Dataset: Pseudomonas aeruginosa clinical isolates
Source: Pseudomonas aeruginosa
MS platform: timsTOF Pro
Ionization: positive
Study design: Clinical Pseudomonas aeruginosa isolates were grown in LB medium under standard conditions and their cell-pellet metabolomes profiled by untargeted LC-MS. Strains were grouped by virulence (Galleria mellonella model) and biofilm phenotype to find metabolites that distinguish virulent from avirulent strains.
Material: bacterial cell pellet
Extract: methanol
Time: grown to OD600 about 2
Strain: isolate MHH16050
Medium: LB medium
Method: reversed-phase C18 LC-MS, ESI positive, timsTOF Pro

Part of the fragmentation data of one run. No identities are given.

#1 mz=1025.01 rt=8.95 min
70.73 100, 72.73 9, 84.58 19, 86.62 26, 98.48 5, 101.46 18, 115.37 33, 129.24 8, 140.24 6, 169.07 19, 195.97 6, 196.95 31, 197.94 33, 213.93 15, 225.87 84, 226.88 8, 229.86 15, 325.12 7, 339.21 8, 439.16 7, 570.21 16, 685.81 38, 686.84 16, 758.82 6, 787.64 94, 788.68 43, 789.71 8, 1025.01 48

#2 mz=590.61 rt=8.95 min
70.73 100, 71.72 4, 72.73 4, 84.58 2, 86.62 11, 120.32 17, 127.28 29, 138.19 5, 155.09 29, 156.09 3, 183.02 18, 184.02 2, 185.98 2, 188.97 4, 210.93 18, 216.90 2, 228.91 4, 244.87 4, 283.92 6, 285.97 62, 286.97 7, 301.99 7, 371.44 2, 399.67 3, 400.68 2, 434.07 3, 514.21 2, 590.61 3

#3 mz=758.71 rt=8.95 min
70.73 100, 71.72 5, 72.73 9, 86.62 3, 98.48 3, 119.30 4, 120.32 3, 136.20 35, 137.20 5, 166.03 7, 169.07 16, 180.98 3, 196.95 6, 208.88 4, 228.91 4, 232.88 8, 260.87 9, 262.89 20, 326.11 6, 360.34 7, 374.42 3, 392.59 5, 462.41 3, 490.80 27, 491.82 8, 492.83 3, 591.61 3, 758.71 27

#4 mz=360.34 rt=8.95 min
55.84 8, 70.73 100, 71.72 15, 72.73 38, 86.62 21, 91.54 12, 96.52 12, 99.45 9, 103.43 11, 120.32 10, 123.27 11, 138.15 9, 151.15 11, 158.11 12, 174.00 10, 178.94 11, 182.94 12, 207.93 10, 214.86 23, 216.90 11, 228.85 11, 228.90 9, 243.88 8, 246.89 11, 296.91 12, 306.03 9, 334.87 12, 344.14 8

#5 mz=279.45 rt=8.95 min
55.84 6, 57.83 3, 70.73 100, 71.72 3, 72.73 25, 77.64 3, 86.60 2, 86.62 2, 98.48 3, 103.43 7, 120.32 13, 134.74 2, 171.07 4

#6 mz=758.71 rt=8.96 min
70.73 100, 71.72 6, 72.73 17, 84.58 3, 86.62 3, 98.48 5, 119.30 3, 120.32 8, 136.20 40, 137.20 6, 166.03 16, 169.07 17, 180.98 3, 196.95 6, 208.88 5, 232.88 10, 260.87 15, 262.89 32, 263.89 5, 326.11 10, 360.34 6, 374.43 3, 392.59 5, 462.41 5, 490.80 34, 491.82 9, 591.61 5, 758.71 47

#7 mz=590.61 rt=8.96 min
70.73 100, 72.73 3, 86.62 13, 116.34 3, 120.32 14, 127.28 31, 138.19 3, 155.09 26, 156.09 2, 183.02 17, 188.97 5, 210.93 17, 244.87 3, 273.92 3, 283.92 4, 285.97 54, 286.97 5, 301.99 5, 399.67 4, 434.08 4, 590.61 4

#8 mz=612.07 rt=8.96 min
70.73 100, 71.72 5, 72.72 3, 84.58 4, 86.62 12, 110.39 3, 116.34 22, 120.32 4, 126.26 3, 150.13 12, 152.07 3, 167.03 3, 167.06 6, 183.02 19, 184.02 3, 194.94 8, 210.93 30, 236.87 2, 254.89 4, 282.92 8, 320.07 30, 321.08 4, 326.15 12, 380.49 6, 434.07 8, 466.51 5, 494.90 6, 550.85 3

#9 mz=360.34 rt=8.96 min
55.84 11, 69.70 11, 69.74 17, 70.73 100, 72.73 28, 84.58 25, 84.62 13, 86.62 45, 91.53 20, 96.48 11, 103.43 13, 110.39 14, 115.37 12, 116.34 35, 120.32 19, 122.30 14, 142.17 15, 145.15 12, 151.09 12, 172.99 11, 181.02 12, 181.96 10, 182.99 13, 183.02 13, 196.95 21, 210.82 14, 214.86 10, 262.90 11

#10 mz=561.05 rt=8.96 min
70.73 60, 71.72 3, 72.73 11, 98.48 3, 126.25 4, 171.07 11, 194.94 6, 198.96 15, 199.96 2, 262.89 47, 263.89 7, 296.02 3, 360.34 100, 360.36 3, 361.35 23

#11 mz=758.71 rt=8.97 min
70.73 100, 71.72 5, 72.73 12, 84.58 3, 91.53 3, 98.48 5, 119.30 3, 120.32 4, 126.25 2, 136.20 47, 137.20 4, 166.03 10, 169.07 18, 180.98 4, 196.95 5, 208.88 3, 232.88 10, 260.87 8, 262.89 20, 263.89 5, 326.11 6, 360.34 5, 374.43 2, 462.42 5, 490.80 29, 491.82 10, 591.61 4, 758.71 30

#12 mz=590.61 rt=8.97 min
70.73 100, 71.72 5, 86.62 11, 116.34 2, 120.32 15, 127.28 34, 155.09 32, 156.09 3, 183.02 17, 184.02 3, 188.97 6, 210.93 19, 216.90 2, 283.93 4, 285.97 50, 286.97 8, 301.99 7, 399.67 3, 434.07 2, 590.61 3

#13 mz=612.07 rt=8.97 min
70.73 100, 71.72 3, 72.73 2, 84.58 2, 86.62 8, 116.34 17, 125.24 2, 141.20 3, 150.13 9, 167.06 5, 183.02 20, 194.94 9, 210.93 19, 211.93 4, 228.91 3, 254.89 6, 282.93 4, 320.07 23, 321.08 3, 326.15 11, 363.34 2, 380.50 8, 381.51 2, 405.78 2, 434.07 5, 466.51 3

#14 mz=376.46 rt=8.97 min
70.73 100, 71.72 8, 72.73 9, 84.58 10, 86.62 3, 91.53 6, 102.44 4, 103.43 3, 110.39 6, 119.30 5, 120.32 27, 136.20 25, 166.03 4, 169.07 18, 196.95 3, 222.91 2, 228.91 3, 232.88 5, 260.87 6

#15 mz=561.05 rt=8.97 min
70.73 56, 71.72 2, 72.73 11, 98.48 2, 126.25 4, 171.07 7, 194.94 6, 198.96 12, 262.89 44, 263.89 6, 296.02 3, 360.34 100, 361.35 21, 362.36 3

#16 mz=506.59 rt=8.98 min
70.73 100, 71.72 4, 72.73 25, 73.72 2, 84.58 7, 86.62 12, 101.46 8, 102.44 2, 115.37 12, 116.36 2, 129.24 3, 133.21 7, 169.07 5, 195.97 3, 196.95 4, 197.94 5, 212.87 9, 225.87 11, 229.86 78, 230.87 8, 325.12 2, 339.21 4, 469.51 6

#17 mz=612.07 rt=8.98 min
70.73 100, 71.72 6, 84.62 2, 86.62 14, 116.34 24, 141.19 4, 150.13 18, 167.06 6, 183.02 29, 194.94 11, 210.93 33, 211.93 3, 228.91 2, 236.87 3, 254.89 4, 282.92 6, 320.07 38, 321.08 4, 326.15 21, 352.29 3, 380.49 11, 405.78 2, 434.07 8, 435.09 3, 466.51 4, 467.53 3, 494.90 5, 550.84 3

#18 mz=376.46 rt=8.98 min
70.73 100, 71.72 5, 72.73 12, 84.58 10, 86.62 3, 91.53 13, 102.44 3, 103.43 5, 107.39 2, 110.39 5, 116.34 2, 119.30 3, 120.32 23, 136.20 20, 137.20 2, 166.03 4, 169.07 13, 196.95 5, 232.88 6, 260.87 6

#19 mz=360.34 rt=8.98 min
70.73 100, 71.72 10, 72.73 24, 83.61 8, 85.61 9, 86.62 35, 98.50 11, 107.41 8, 121.31 8, 121.32 8, 126.25 15, 127.27 12, 129.28 14, 130.23 8, 149.14 11, 156.08 10, 156.10 9, 183.00 11, 189.97 8, 197.45 12, 197.88 10, 238.92 8, 259.87 8, 262.89 11, 295.99 12, 297.97 10, 306.98 8, 339.20 13

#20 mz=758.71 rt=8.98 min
70.73 100, 71.72 5, 72.73 19, 84.58 3, 119.30 4, 120.32 6, 136.20 51, 137.20 5, 147.10 3, 166.03 20, 169.07 26, 180.98 5, 196.95 11, 208.88 8, 232.88 20, 233.88 3, 260.87 26, 262.89 55, 263.89 8, 326.11 18, 360.34 7, 374.43 3, 392.59 5, 462.42 4, 490.80 24, 491.82 6, 591.61 6, 758.71 60

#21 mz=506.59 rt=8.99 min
70.73 100, 71.72 6, 72.73 28, 84.58 5, 86.62 14, 101.46 6, 115.37 11, 116.34 2, 133.21 7, 169.07 4, 196.95 5, 197.94 8, 212.87 12, 213.87 3, 225.87 11, 229.86 77, 230.87 7, 339.22 2, 439.16 2, 469.51 5

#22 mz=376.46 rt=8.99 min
70.73 100, 71.72 6, 72.73 9, 84.58 12, 86.62 3, 91.53 10, 102.44 3, 103.43 4, 110.39 4, 119.30 5, 120.32 25, 136.20 23, 166.03 3, 169.07 10, 196.95 7, 232.88 5, 260.87 7

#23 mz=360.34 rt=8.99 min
55.84 15, 70.73 100, 72.72 15, 73.72 11, 76.67 13, 83.61 8, 84.58 17, 86.62 20, 87.61 9, 88.54 10, 92.52 8, 94.52 11, 98.48 9, 113.30 8, 126.25 9, 136.20 9, 144.12 9, 149.10 8, 154.02 10, 165.01 8, 183.02 8, 208.84 10, 228.91 8, 260.95 8, 262.89 8, 263.90 11, 343.11 9, 360.34 9

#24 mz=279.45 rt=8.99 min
55.84 12, 70.73 100, 72.73 41, 73.72 3, 77.64 3, 86.62 3, 91.53 4, 103.43 6, 105.40 2, 120.32 22, 134.74 3, 171.07 6, 181.99 4

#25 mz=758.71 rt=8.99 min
70.73 100, 71.72 5, 72.73 21, 98.48 4, 119.30 4, 120.32 6, 136.20 65, 137.20 7, 166.03 23, 169.07 34, 180.98 7, 196.95 13, 208.88 9, 232.88 22, 260.87 33, 261.88 4, 262.89 82, 263.89 10, 326.11 21, 343.23 5, 360.34 12, 374.42 6, 392.59 6, 462.42 6, 490.80 32, 491.82 6, 591.61 7, 758.71 72

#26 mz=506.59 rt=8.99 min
69.74 2, 70.73 100, 71.72 4, 72.72 24, 84.58 5, 86.62 10, 101.46 6, 115.37 11, 133.21 8, 169.07 4, 196.95 7, 197.94 7, 212.86 10, 225.87 7, 229.86 75, 230.87 8, 231.87 3, 325.12 2, 439.16 4, 469.51 9

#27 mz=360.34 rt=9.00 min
55.84 9, 70.73 100, 72.72 12, 86.62 38, 87.61 9, 110.39 14, 122.30 7, 129.28 7, 134.74 9, 135.24 11, 148.12 7, 160.06 6, 163.09 6, 166.03 9, 173.97 8, 194.90 7, 216.90 10, 222.91 8, 239.83 8, 240.78 10, 242.85 7, 245.89 7, 258.85 8, 262.87 7, 262.89 32, 282.94 6, 319.02 7, 330.10 7

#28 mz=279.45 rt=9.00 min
55.84 17, 57.83 5, 60.79 2, 69.74 2, 70.73 100, 71.72 6, 72.73 60, 77.64 4, 91.53 5, 103.43 7, 120.32 30, 121.32 3, 134.74 3, 169.07 3, 171.07 7, 181.99 5

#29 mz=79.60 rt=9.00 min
47.85 11, 48.81 3, 49.81 8, 61.75 13, 62.75 11, 63.71 5, 63.75 4, 64.71 100, 79.60 54, 79.64 2

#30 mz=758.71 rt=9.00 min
70.73 100, 72.73 19, 98.48 3, 119.30 5, 120.32 6, 136.20 59, 137.20 5, 166.03 20, 169.07 28, 180.98 6, 196.95 14, 208.88 8, 232.88 20, 260.87 30, 261.88 3, 262.89 70, 263.89 11, 326.11 17, 327.12 3, 343.23 5, 360.34 9, 374.43 4, 392.59 5, 462.42 3, 490.80 24, 491.82 8, 591.61 6, 758.71 70

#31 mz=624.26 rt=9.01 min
56.83 3, 70.73 100, 71.72 6, 72.73 3, 84.58 7, 86.62 9, 94.52 3, 102.44 8, 104.42 4, 116.34 17, 120.32 9, 121.32 2, 129.28 2, 136.20 4, 167.02 6, 184.95 3, 216.90 32, 217.91 5, 232.84 11, 243.87 2, 244.87 40, 245.87 9, 260.84 8, 262.89 7, 340.15 4, 358.28 4, 360.34 11, 361.35 3

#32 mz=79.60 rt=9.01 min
47.85 10, 49.81 8, 61.75 5, 62.75 9, 63.71 11, 64.71 100, 79.60 44

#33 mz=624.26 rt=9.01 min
56.83 8, 61.75 6, 70.73 100, 71.72 5, 72.72 4, 84.58 6, 86.62 7, 102.44 5, 104.42 8, 110.39 5, 116.34 20, 120.32 13, 122.29 4, 136.20 3, 140.17 5, 167.03 8, 183.02 3, 184.96 5, 210.93 3, 216.90 35, 232.84 10, 244.87 38, 245.87 9, 260.84 13, 262.89 7, 341.20 4, 360.34 11, 361.35 5

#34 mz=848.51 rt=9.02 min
70.73 100, 71.72 6, 72.73 3, 86.62 7, 110.39 2, 120.32 15, 127.28 26, 133.21 3, 155.09 43, 156.09 6, 183.02 17, 187.99 3, 212.87 3, 216.90 8, 229.86 7, 244.87 2, 337.23 4, 365.40 8, 366.41 4, 597.76 24, 598.78 7, 613.09 10, 614.11 3, 647.84 2, 848.50 59

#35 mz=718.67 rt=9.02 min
70.73 85, 71.72 3, 72.73 6, 84.58 6, 86.62 22, 96.52 9, 97.50 3, 98.48 3, 120.32 4, 124.29 4, 125.31 8, 127.28 7, 130.22 3, 132.23 4, 138.22 6, 141.20 11, 152.11 17, 153.12 39, 179.96 5, 180.00 4, 180.98 8, 194.95 6, 199.95 4, 222.88 4, 228.91 8, 441.16 3, 603.90 4, 718.67 100

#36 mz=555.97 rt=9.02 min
56.83 2, 70.73 100, 71.72 2, 86.62 23, 87.57 5, 96.51 2, 98.48 5, 102.44 2, 110.39 2, 116.34 2, 126.25 2, 136.20 2, 141.19 5, 155.13 7, 182.99 3, 194.94 4, 197.94 2, 199.95 17, 200.93 3, 210.93 2, 227.88 5, 228.91 30, 229.91 4, 325.12 4, 326.15 63, 327.16 12, 439.12 3

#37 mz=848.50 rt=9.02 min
70.73 100, 71.72 4, 72.73 3, 86.62 6, 120.32 14, 121.32 2, 127.28 22, 128.27 3, 155.09 57, 156.09 7, 183.02 13, 216.90 6, 217.91 2, 229.86 9, 239.91 2, 243.87 2, 244.87 2, 251.88 2, 337.23 4, 365.40 9, 584.51 2, 597.76 36, 598.78 9, 613.09 8, 614.11 3, 748.44 2, 831.96 3, 848.51 65

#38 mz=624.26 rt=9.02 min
70.73 100, 72.73 5, 84.58 9, 86.62 8, 102.44 6, 104.42 7, 116.34 20, 120.32 17, 122.29 4, 156.08 3, 167.03 8, 183.02 3, 184.96 9, 210.93 5, 216.90 37, 217.91 6, 228.91 3, 232.84 7, 234.89 3, 244.87 39, 245.87 9, 260.84 11, 262.89 8, 266.90 3, 326.15 3, 340.15 4, 358.27 3, 360.34 14

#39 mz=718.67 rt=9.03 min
56.83 4, 70.73 68, 72.72 8, 82.62 2, 84.62 3, 86.62 8, 96.52 12, 116.34 3, 120.32 5, 124.29 3, 124.30 4, 125.28 2, 125.31 4, 138.22 2, 140.18 4, 141.19 9, 152.11 15, 153.10 3, 153.12 19, 154.12 3, 179.96 9, 180.98 7, 194.95 2, 211.88 4, 228.91 9, 441.16 3, 603.90 3, 718.67 100

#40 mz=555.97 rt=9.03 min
70.73 100, 71.72 3, 84.58 3, 86.62 18, 87.57 4, 87.61 2, 96.52 6, 102.44 3, 110.39 3, 115.37 3, 116.34 5, 120.31 2, 126.25 3, 130.22 2, 141.19 3, 155.12 4, 194.94 3, 199.95 17, 200.93 3, 227.89 6, 228.91 26, 229.91 3, 326.15 85, 327.16 14, 438.62 4, 439.13 3

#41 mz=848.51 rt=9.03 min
70.73 100, 71.72 3, 86.62 5, 116.34 3, 120.32 10, 127.28 27, 133.21 3, 138.24 3, 155.09 44, 156.09 3, 183.02 11, 187.99 2, 212.87 2, 216.90 6, 229.86 12, 239.91 3, 244.87 5, 251.88 3, 337.22 4, 365.40 8, 580.39 3, 597.76 32, 598.78 9, 613.09 8, 614.11 2, 830.92 3, 848.50 76

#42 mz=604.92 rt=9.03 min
70.73 100, 71.72 6, 72.73 2, 86.62 12, 110.39 2, 120.32 11, 127.28 31, 132.23 3, 136.21 2, 138.19 2, 155.09 25, 156.09 2, 164.04 2, 183.02 20, 202.94 4, 210.93 22, 216.90 2, 273.92 3, 276.94 2, 283.92 5, 300.02 48, 301.03 7, 301.99 6, 399.67 4, 448.26 3, 485.79 3, 514.20 2, 604.91 4

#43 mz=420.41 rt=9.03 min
70.73 100, 71.72 4, 86.62 6, 120.32 5, 127.28 3, 155.09 12, 183.02 9, 212.87 3, 216.90 4, 229.86 11, 244.87 3, 251.88 3, 337.22 2

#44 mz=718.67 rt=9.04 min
70.73 76, 72.73 3, 74.69 4, 84.58 6, 86.62 8, 96.52 12, 101.46 3, 110.39 6, 112.39 4, 120.32 8, 125.28 5, 125.31 5, 138.21 4, 141.19 6, 152.11 17, 152.15 3, 153.12 31, 155.09 5, 179.96 7, 180.98 4, 194.95 5, 199.95 4, 214.91 4, 228.91 9, 229.86 3, 441.16 3, 603.90 7, 718.67 100

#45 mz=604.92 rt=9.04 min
70.73 100, 71.72 3, 86.62 15, 95.50 4, 116.34 3, 120.32 16, 127.28 36, 136.21 5, 155.09 57, 156.09 3, 183.02 33, 184.02 4, 202.94 9, 210.93 49, 211.93 6, 216.90 5, 244.87 5, 273.92 3, 276.94 7, 283.93 5, 300.02 100, 301.03 16, 301.99 10, 399.67 6, 448.26 4, 485.79 3, 514.21 3, 604.91 8

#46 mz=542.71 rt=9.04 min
70.73 100, 71.72 4, 72.72 4, 74.69 12, 84.58 6, 86.62 34, 87.57 4, 98.48 5, 126.25 5, 126.29 4, 141.19 6, 155.13 13, 167.06 5, 169.01 3, 182.98 5, 183.02 11, 194.94 3, 198.92 3, 199.95 31, 200.93 11, 210.93 6, 214.91 76, 215.92 7, 227.89 11, 308.06 4, 418.40 7, 428.01 4, 539.65 3

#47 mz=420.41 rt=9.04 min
70.73 100, 71.72 5, 86.62 4, 120.32 7, 127.28 4, 133.21 4, 155.09 14, 183.02 8, 212.86 6, 216.90 8, 229.86 13, 239.91 4, 244.87 4, 251.88 5, 337.23 3

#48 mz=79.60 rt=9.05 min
46.85 2, 47.85 15, 49.81 7, 61.75 13, 62.75 2, 63.71 9, 64.71 100, 65.70 3, 79.60 32

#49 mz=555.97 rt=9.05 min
70.73 100, 71.72 3, 72.72 3, 84.58 3, 86.62 33, 87.57 3, 98.44 4, 102.44 3, 110.39 5, 110.41 3, 116.34 5, 126.25 3, 136.20 5, 141.20 4, 155.13 5, 169.07 3, 182.98 3, 199.95 10, 200.93 5, 200.95 3, 227.89 8, 228.87 4, 228.91 19, 229.91 4, 325.13 6, 326.15 75, 327.16 11, 438.62 3

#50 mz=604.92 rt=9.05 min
70.73 98, 71.72 5, 86.62 15, 120.32 15, 127.28 42, 136.21 10, 138.19 4, 155.09 56, 156.09 5, 164.04 4, 183.02 37, 184.02 4, 202.94 9, 210.93 45, 211.93 6, 216.90 4, 244.87 6, 273.92 4, 276.94 8, 283.93 6, 300.02 100, 301.03 11, 301.99 11, 303.00 4, 448.26 3, 485.79 4, 514.21 3, 604.91 6

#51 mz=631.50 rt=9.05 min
70.73 100, 71.72 4, 84.58 3, 86.62 6, 120.32 7, 127.28 18, 155.09 8, 183.02 2, 216.90 7, 228.91 29, 229.91 4, 244.87 8, 245.87 4, 251.88 3, 285.97 10, 383.56 63, 384.57 10, 399.67 3, 532.52 6, 631.50 10
